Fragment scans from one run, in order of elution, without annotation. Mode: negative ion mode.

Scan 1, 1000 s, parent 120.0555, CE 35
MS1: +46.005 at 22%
m/z 120.0556 : 100.0% / 100.0165 : 2.0% / 94.9918 : 4.1% / 79.0289 : 2.7% / 70.0931 : 1.6% / 65.0133 : 3.1% / 61.9872 : 4.4%

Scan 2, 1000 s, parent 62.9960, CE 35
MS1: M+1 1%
m/z 62.9961 : 100.0%

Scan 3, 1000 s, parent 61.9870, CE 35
m/z 61.9952 : 32.0% / 61.9872 : 100.0% / 60.9919 : 0.6%

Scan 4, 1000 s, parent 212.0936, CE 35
m/z 156.0115 : 20.9% / 148.1122 : 61.2% / 146.0966 : 39.2% / 141.0005 : 41.7% / 136.0428 : 21.6% / 134.0272 : 3.9% / 92.0493 : 28.4% / 64.9690 : 100.0% / 63.9612 : 42.4%

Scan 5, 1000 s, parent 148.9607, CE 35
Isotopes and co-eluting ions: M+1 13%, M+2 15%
m/z 148.9608 : 100.0% / 106.0395 : 1.4% / 74.9925 : 58.5%

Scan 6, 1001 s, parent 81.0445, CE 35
m/z 81.0446 : 100.0% / 79.0487 : 1.1% / 78.9579 : 1.1% / 75.0750 : 0.9% / 65.0133 : 18.0% / 64.0180 : 5.4%

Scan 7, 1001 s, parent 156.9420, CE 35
m/z 156.9424 : 4.9% / 133.9840 : 5.2% / 130.0400 : 10.3% / 115.0290 : 3.8% / 93.0526 : 34.3% / 92.0493 : 5.9% / 90.9701 : 100.0% / 79.9799 : 3.2% / 78.9720 : 2.8% / 74.9925 : 13.3% / 65.0133 : 3.1%

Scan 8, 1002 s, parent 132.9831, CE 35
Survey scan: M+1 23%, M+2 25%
m/z 132.9832 : 100.0% / 106.0399 : 1.2% / 93.0000 : 4.5% / 92.0321 : 0.6% / 91.0289 : 1.7% / 74.9925 : 7.8% / 74.9895 : 1.5% / 65.0132 : 1.8%

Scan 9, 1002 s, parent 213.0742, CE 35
m/z 213.0779 : 100.0% / 157.0152 : 2.1% / 156.0115 : 1.7% / 149.1154 : 11.4% / 148.1122 : 1.3% / 147.0998 : 7.6% / 146.0966 : 0.7% / 142.0041 : 4.5% / 141.0004 : 3.5% / 137.0462 : 1.7% / 136.0426 : 2.2% / 93.0527 : 3.3% / 92.0493 : 2.7% / 66.9648 : 0.6% / 65.9684 : 1.6% / 64.9690 : 21.4% / 63.9612 : 9.7%

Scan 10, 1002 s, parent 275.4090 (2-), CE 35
m/z 275.4097 : 28.9% / 271.9073 : 18.5% / 262.9169 : 22.0% / 262.9018 : 23.6% / 262.4191 : 29.4% / 261.9185 : 25.6% / 253.4149 : 19.5% / 252.9146 : 25.2% / 249.9664 : 28.7% / 249.9286 : 27.2% / 249.9122 : 100.0% / 249.4301 : 32.7% / 248.9647 : 82.2% / 248.9425 : 46.1% / 248.9294 : 25.5% / 236.9376 : 18.1% / 236.9221 : 50.8% / 236.4406 : 18.9% / 221.5382 : 28.0% / 208.9490 : 80.8% / 148.9609 : 20.1% / 74.9926 : 27.5%

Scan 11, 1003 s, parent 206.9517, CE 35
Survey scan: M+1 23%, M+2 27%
m/z 206.9518 : 100.0% / 188.9411 : 0.6% / 148.9609 : 0.8% / 132.9833 : 6.9% / 74.9925 : 1.3%

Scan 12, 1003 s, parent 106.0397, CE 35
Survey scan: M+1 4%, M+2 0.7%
m/z 106.0398 : 100.0% / 79.0288 : 0.6% / 73.0960 : 0.5% / 65.0133 : 14.9% / 64.0180 : 10.9% / 59.9953 : 0.6%

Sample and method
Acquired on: Q Exactive
Dose: 90 nM
Method: HILIC negative mode DDA
Latitude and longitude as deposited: 48.15 N, 123.01 W
Setting: Puget Sound seawater, 8 m depth, summer
Material: marine particulate matter on filter
Time: 24 hours
Treatment: 13C7,15N-labelled homarine
Data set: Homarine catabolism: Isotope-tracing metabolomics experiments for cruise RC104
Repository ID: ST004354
